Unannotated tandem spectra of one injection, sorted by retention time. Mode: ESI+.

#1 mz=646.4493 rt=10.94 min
- 226.950 (19)
- 337.103 (100)
- 389.245 (21)
- 409.767 (11)
- 438.285 (16)
- 447.292 (23)
- 496.321 (14)
- 525.346 (15)
- 563.363 (12)
- 621.409 (24)
- 628.750 (14)
- 629.086 (14)
- 643.152 (13)
- 643.994 (11)

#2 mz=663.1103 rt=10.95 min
- 120.987 (8)
- 129.988 (8)
- 157.122 (6)
- 158.965 (16)
- 175.136 (8)
- 186.123 (6)
- 226.948 (41)
- 256.960 (8)
- 265.959 (13)
- 331.206 (6)
- 371.239 (7)
- 380.240 (8)
- 389.248 (11)
- 409.259 (8)
- 429.274 (8)
- 438.282 (9)
- 438.787 (7)
- 447.288 (11)
- 505.323 (13)
- 563.373 (13)
- 603.399 (7)
- 621.398 (12)
- 622.411 (6)
- 638.425 (6)
- 648.090 (12)
- 659.917 (8)
- 661.436 (11)
- 663.108 (100)

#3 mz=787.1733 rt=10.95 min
- 226.949 (9)
- 764.184 (76)
- 764.516 (100)
- 764.853 (79)
- 765.185 (37)
- 765.521 (22)
- 765.855 (7)
- 770.241 (6)
- 783.528 (4)
- 784.189 (4)
- 784.501 (6)
- 785.186 (4)
- 785.534 (13)

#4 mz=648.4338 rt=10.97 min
- 337.101 (5)
- 338.105 (1)
- 380.246 (1)
- 389.246 (1)
- 447.288 (1)
- 467.302 (1)
- 563.368 (1)
- 628.755 (1)
- 648.434 (100)

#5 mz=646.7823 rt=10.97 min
- 129.987 (9)
- 158.961 (12)
- 226.948 (18)
- 313.194 (8)
- 337.100 (100)
- 338.106 (10)
- 380.244 (11)
- 389.247 (19)
- 409.258 (15)
- 409.765 (11)
- 438.283 (15)
- 447.292 (18)
- 467.309 (12)
- 496.321 (13)
- 505.331 (14)
- 563.374 (15)
- 621.413 (21)
- 628.748 (10)
- 644.009 (9)
- 644.196 (8)

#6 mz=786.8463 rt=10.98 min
- 226.950 (18)
- 764.181 (79)
- 764.516 (100)
- 764.853 (83)
- 765.184 (45)
- 765.522 (14)
- 765.863 (4)
- 783.524 (11)
- 783.858 (5)
- 784.187 (6)
- 784.519 (8)

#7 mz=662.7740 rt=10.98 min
- 129.984 (6)
- 158.964 (12)
- 175.132 (7)
- 216.921 (12)
- 226.949 (36)
- 265.958 (13)
- 313.197 (6)
- 337.100 (8)
- 371.235 (8)
- 389.249 (16)
- 409.261 (11)
- 438.283 (6)
- 447.292 (17)
- 496.325 (9)
- 505.334 (11)
- 563.372 (13)
- 621.406 (14)
- 622.419 (8)
- 648.435 (8)
- 659.438 (6)
- 659.680 (5)
- 659.932 (8)
- 660.423 (9)
- 662.773 (100)

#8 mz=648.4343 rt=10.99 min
- 226.951 (1)
- 337.102 (4)
- 338.104 (1)
- 409.266 (1)
- 447.286 (1)
- 648.435 (100)

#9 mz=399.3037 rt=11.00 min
- 90.977 (3)
- 129.988 (13)
- 197.972 (3)
- 397.282 (3)
- 397.323 (2)
- 399.304 (100)

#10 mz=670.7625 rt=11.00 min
- 226.949 (8)
- 648.101 (89)
- 648.436 (100)
- 648.769 (63)
- 649.103 (33)
- 649.441 (11)
- 667.437 (6)
- 667.685 (7)
- 667.927 (5)

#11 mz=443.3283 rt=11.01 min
- 441.314 (2)
- 443.329 (100)

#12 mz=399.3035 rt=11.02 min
- 129.986 (6)
- 197.973 (2)
- 397.281 (2)
- 397.323 (2)
- 399.304 (100)

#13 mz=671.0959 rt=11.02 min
- 226.951 (7)
- 265.961 (7)
- 648.100 (100)
- 648.435 (93)
- 648.768 (66)
- 649.104 (31)
- 649.437 (13)
- 667.685 (4)
- 667.783 (5)
- 668.113 (5)

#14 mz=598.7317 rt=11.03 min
- 90.977 (18)
- 120.986 (16)
- 129.988 (24)
- 132.987 (10)
- 158.963 (40)
- 191.062 (9)
- 200.948 (9)
- 216.922 (12)
- 226.950 (73)
- 255.932 (14)
- 256.961 (15)
- 259.129 (10)
- 265.961 (19)
- 337.105 (10)
- 595.399 (16)
- 598.729 (100)

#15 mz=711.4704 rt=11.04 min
- 90.977 (4)
- 129.988 (4)
- 158.965 (7)
- 216.922 (13)
- 226.950 (25)
- 265.959 (8)
- 365.128 (4)
- 366.134 (6)
- 648.101 (7)
- 678.439 (4)
- 678.688 (4)
- 686.795 (4)
- 695.942 (6)
- 696.216 (6)
- 696.446 (5)
- 696.706 (5)
- 696.960 (5)
- 707.719 (7)
- 707.965 (6)
- 708.218 (6)
- 708.469 (16)
- 709.200 (4)
- 709.469 (10)
- 709.805 (5)
- 711.471 (100)

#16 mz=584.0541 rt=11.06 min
- 90.976 (6)
- 107.968 (6)
- 158.963 (20)
- 175.034 (4)
- 226.950 (16)
- 242.921 (6)
- 243.940 (8)
- 582.314 (11)
- 584.055 (100)

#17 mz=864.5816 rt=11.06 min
- 157.121 (1)
- 158.963 (3)
- 216.919 (2)
- 226.949 (7)
- 265.958 (1)
- 352.893 (1)
- 420.885 (1)
- 764.843 (1)
- 822.221 (3)
- 822.563 (2)
- 822.893 (3)
- 838.565 (1)
- 838.911 (1)
- 842.237 (1)
- 842.561 (1)
- 846.301 (1)
- 846.807 (1)
- 860.914 (6)
- 861.166 (2)
- 861.254 (10)
- 861.588 (9)
- 861.804 (2)
- 861.919 (7)
- 862.066 (1)
- 862.245 (3)
- 862.566 (3)
- 862.912 (2)
- 864.585 (100)

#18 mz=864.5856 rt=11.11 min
- 158.962 (3)
- 216.920 (1)
- 218.911 (1)
- 226.950 (6)
- 265.958 (2)
- 362.930 (1)
- 459.887 (1)
- 822.214 (3)
- 822.560 (2)
- 822.890 (1)
- 823.221 (1)
- 838.224 (1)
- 838.550 (3)
- 838.900 (1)
- 842.237 (2)
- 843.239 (1)
- 846.325 (1)
- 846.798 (1)
- 860.916 (6)
- 861.250 (10)
- 861.578 (12)
- 861.916 (6)
- 862.246 (5)
- 862.507 (1)
- 862.554 (2)
- 862.917 (1)
- 863.037 (1)
- 864.584 (100)

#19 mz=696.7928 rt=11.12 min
- 90.976 (4)
- 158.962 (8)
- 216.922 (13)
- 217.925 (4)
- 218.918 (11)
- 226.948 (53)
- 265.959 (6)
- 270.973 (4)
- 337.098 (4)
- 354.892 (7)
- 648.097 (26)
- 648.434 (35)
- 648.761 (17)
- 649.106 (7)
- 649.442 (7)
- 678.435 (5)
- 678.683 (10)
- 678.946 (11)
- 679.193 (5)
- 693.201 (5)
- 693.446 (11)
- 694.966 (9)
- 695.214 (12)
- 696.795 (100)

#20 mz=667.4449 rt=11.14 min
- 90.977 (1)
- 120.986 (2)
- 129.988 (1)
- 158.963 (3)
- 216.923 (1)
- 226.948 (5)
- 256.959 (1)
- 265.956 (2)
- 311.289 (1)
- 447.286 (1)
- 647.430 (1)
- 647.755 (2)
- 647.993 (1)
- 648.097 (23)
- 648.433 (21)
- 648.769 (11)
- 649.104 (6)
- 649.436 (1)
- 651.689 (1)
- 663.443 (1)
- 664.463 (3)
- 665.429 (2)
- 665.571 (1)
- 665.944 (2)
- 667.446 (100)

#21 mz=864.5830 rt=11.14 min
- 157.123 (2)
- 158.963 (3)
- 216.919 (1)
- 226.947 (8)
- 265.959 (2)
- 352.896 (1)
- 391.903 (1)
- 822.220 (4)
- 822.558 (3)
- 822.888 (3)
- 823.244 (1)
- 838.197 (2)
- 838.555 (4)
- 838.888 (3)
- 846.314 (1)
- 846.550 (3)
- 860.917 (10)
- 861.065 (2)
- 861.251 (15)
- 861.586 (14)
- 861.921 (10)
- 862.046 (2)
- 862.258 (7)
- 862.580 (6)
- 862.911 (2)
- 864.585 (100)

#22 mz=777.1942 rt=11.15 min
- 90.976 (4)
- 117.091 (9)
- 175.129 (5)
- 226.948 (17)
- 265.959 (5)
- 351.226 (6)
- 380.241 (7)
- 389.244 (7)
- 409.260 (5)
- 409.763 (4)
- 438.282 (7)
- 438.782 (5)
- 447.284 (4)
- 467.307 (6)
- 496.323 (12)
- 496.832 (5)
- 525.346 (7)
- 554.359 (8)
- 554.871 (5)
- 563.366 (7)
- 679.453 (7)
- 737.489 (10)
- 773.503 (8)
- 773.860 (9)
- 774.180 (10)
- 774.844 (73)
- 775.180 (100)
- 775.513 (58)

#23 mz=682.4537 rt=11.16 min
- 117.087 (4)
- 120.985 (3)
- 158.963 (7)
- 216.921 (7)
- 218.915 (5)
- 226.948 (21)
- 265.968 (3)
- 337.099 (38)
- 338.100 (9)
- 365.131 (77)
- 366.132 (23)
- 367.140 (4)
- 380.249 (4)
- 389.246 (4)
- 429.272 (3)
- 447.284 (6)
- 505.326 (5)
- 662.947 (5)
- 667.428 (13)
- 667.682 (4)
- 678.685 (8)
- 678.936 (16)
- 679.184 (6)
- 679.434 (21)
- 679.691 (4)
- 680.460 (7)
- 680.703 (9)
- 682.457 (100)

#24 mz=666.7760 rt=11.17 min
- 158.963 (14)
- 216.922 (7)
- 226.949 (48)
- 256.962 (10)
- 265.961 (11)
- 389.249 (6)
- 409.263 (6)
- 447.282 (8)
- 467.295 (7)
- 496.319 (8)
- 621.405 (7)
- 647.422 (6)
- 648.096 (65)
- 648.434 (57)
- 648.772 (22)
- 649.111 (9)
- 663.125 (7)
- 663.180 (11)
- 663.446 (47)
- 663.682 (13)
- 663.925 (8)
- 664.450 (17)
- 666.773 (100)

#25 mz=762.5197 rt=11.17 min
- 158.962 (9)
- 186.122 (5)
- 216.920 (20)
- 226.949 (44)
- 352.893 (11)
- 409.259 (6)
- 420.880 (12)
- 438.281 (5)
- 467.297 (7)
- 467.808 (5)
- 496.321 (5)
- 505.325 (6)
- 525.347 (7)
- 679.450 (5)
- 743.492 (5)
- 743.986 (6)
- 744.234 (6)
- 758.855 (6)
- 759.160 (6)
- 759.236 (12)
- 759.492 (9)
- 759.849 (7)
- 759.978 (8)
- 760.168 (94)
- 760.502 (100)
- 760.836 (74)

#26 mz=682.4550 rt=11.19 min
- 90.977 (4)
- 117.089 (4)
- 158.962 (10)
- 216.922 (7)
- 226.950 (20)
- 337.100 (42)
- 338.103 (12)
- 343.220 (6)
- 365.081 (4)
- 365.131 (83)
- 366.134 (37)
- 389.246 (11)
- 409.263 (6)
- 438.282 (7)
- 467.309 (5)
- 505.321 (7)
- 563.372 (7)
- 621.405 (7)
- 622.416 (5)
- 662.932 (5)
- 663.181 (6)
- 667.679 (7)
- 667.925 (6)
- 678.939 (15)
- 679.445 (19)
- 680.459 (7)
- 680.708 (6)
- 682.455 (100)

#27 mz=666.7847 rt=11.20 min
- 90.977 (15)
- 158.963 (43)
- 216.920 (18)
- 226.948 (100)
- 256.963 (16)
- 265.958 (29)
- 389.252 (18)
- 409.262 (25)
- 438.282 (18)
- 447.283 (20)
- 496.327 (16)
- 621.400 (18)
- 648.100 (79)
- 648.435 (61)
- 648.769 (32)
- 649.097 (22)
- 663.186 (40)
- 663.449 (85)
- 663.684 (31)
- 664.446 (49)

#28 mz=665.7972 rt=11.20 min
- 129.988 (16)
- 158.962 (30)
- 216.919 (21)
- 226.949 (74)
- 265.959 (23)
- 409.259 (17)
- 447.286 (17)
- 467.307 (19)
- 505.325 (13)
- 621.412 (13)
- 648.097 (34)
- 648.429 (21)
- 662.437 (16)
- 662.765 (12)
- 662.936 (36)
- 663.187 (77)
- 663.390 (21)
- 663.449 (100)
- 663.687 (21)
- 663.839 (13)
- 663.939 (14)
- 664.196 (14)

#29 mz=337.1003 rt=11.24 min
- 135.000 (4)
- 335.179 (30)
- 337.101 (100)

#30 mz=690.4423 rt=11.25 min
- 158.963 (5)
- 216.922 (7)
- 226.949 (18)
- 667.445 (87)
- 667.779 (100)
- 668.115 (64)
- 668.448 (34)
- 668.786 (14)
- 669.113 (4)

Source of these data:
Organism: Homo sapiens
Instrument: impact
Material: Urine
Method: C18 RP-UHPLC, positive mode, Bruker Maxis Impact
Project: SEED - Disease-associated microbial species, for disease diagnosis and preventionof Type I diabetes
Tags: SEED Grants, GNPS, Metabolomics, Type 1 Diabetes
